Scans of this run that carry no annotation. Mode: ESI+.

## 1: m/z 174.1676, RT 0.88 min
m/z	RelativeIntensity %
86.096	100
100.075	10
111.042	8
131.930	13
131.947	7
132.931	6
139.076	8
150.017	21
150.958	7
151.036	8
154.948	5
156.136	42
156.977	8
157.147	7
174.168	50

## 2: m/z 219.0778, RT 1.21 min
m/z	RelativeIntensity %
149.020	13
151.999	12
172.952	8
190.996	10
193.062	13
195.121	7
204.210	20
207.061	10
217.104	100
219.076	12

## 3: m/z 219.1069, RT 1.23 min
m/z	RelativeIntensity %
99.062	18
133.083	26
135.000	23
173.012	16
174.939	23
179.920	17
186.000	15
194.981	12
200.938	13
217.101	100

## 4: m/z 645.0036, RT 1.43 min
m/z	RelativeIntensity %
201.976	45
289.003	65
290.093	47
372.814	47
413.976	78
421.113	45
451.252	88
453.805	73
461.880	62
501.119	83
515.178	47
522.324	47
552.815	100
558.024	45
561.991	47
568.972	58
574.188	92
622.036	85

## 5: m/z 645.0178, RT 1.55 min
m/z	RelativeIntensity %
125.032	19
226.836	23
290.924	15
355.830	21
366.014	27
386.089	20
427.995	21
432.047	27
476.825	15
479.052	16
502.249	25
508.225	22
537.998	15
542.216	35
558.884	29
565.311	21
584.067	19
593.957	21
602.033	15
604.457	25
642.018	30
645.013	100

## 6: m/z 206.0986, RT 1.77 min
m/z	RelativeIntensity %
115.044	3
118.065	3
130.064	4
133.085	2
142.072	3
143.077	5
144.044	2
144.080	6
145.089	4
146.059	39
149.058	4
159.090	12
160.099	4
163.146	3
163.940	4
170.057	6
181.036	4
182.139	5
188.069	100
189.072	11
191.055	2
202.995	3

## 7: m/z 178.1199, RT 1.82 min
m/z	RelativeIntensity %
91.052	4
98.099	3
114.970	5
114.989	3
119.022	3
119.047	17
149.009	4
149.031	3
150.013	6
178.122	100

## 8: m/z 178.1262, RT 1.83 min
m/z	RelativeIntensity %
89.940	9
119.050	31
120.047	6
125.005	11
134.045	7
136.929	7
149.009	10
163.096	9
178.122	100

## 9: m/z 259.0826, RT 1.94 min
m/z	RelativeIntensity %
79.057	98
169.090	67
176.981	45
177.103	74
184.047	79
190.073	55
215.032	88
222.952	43
231.025	38
237.075	100
239.133	50
240.159	71
241.075	57
242.103	88

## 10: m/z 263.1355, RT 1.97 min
m/z	RelativeIntensity %
123.023	3
131.086	3
136.070	3
138.056	3
196.046	3
204.071	3
210.917	3
214.930	3
216.965	2
239.034	2
246.040	2
261.131	100
261.220	3
263.135	26

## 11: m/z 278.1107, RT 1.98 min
m/z	RelativeIntensity %
136.061	6
140.036	8
148.059	8
149.014	8
152.072	6
169.013	5
175.022	7
187.036	6
207.046	7
214.135	8
216.968	5
233.134	6
235.938	8
241.900	8
249.130	10
261.127	12
272.854	8
272.922	8
275.106	19
276.114	100
276.181	11

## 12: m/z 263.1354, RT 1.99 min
m/z	RelativeIntensity %
147.118	3
256.969	2
261.131	100
263.135	38

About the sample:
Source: Homo sapiens
Instrument: maXis impact HD
Run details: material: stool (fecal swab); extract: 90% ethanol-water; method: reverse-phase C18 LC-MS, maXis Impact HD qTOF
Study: American Gut Phase 1 - Metabolomics
Tags: human, stool, fecal, metabolome
Accession: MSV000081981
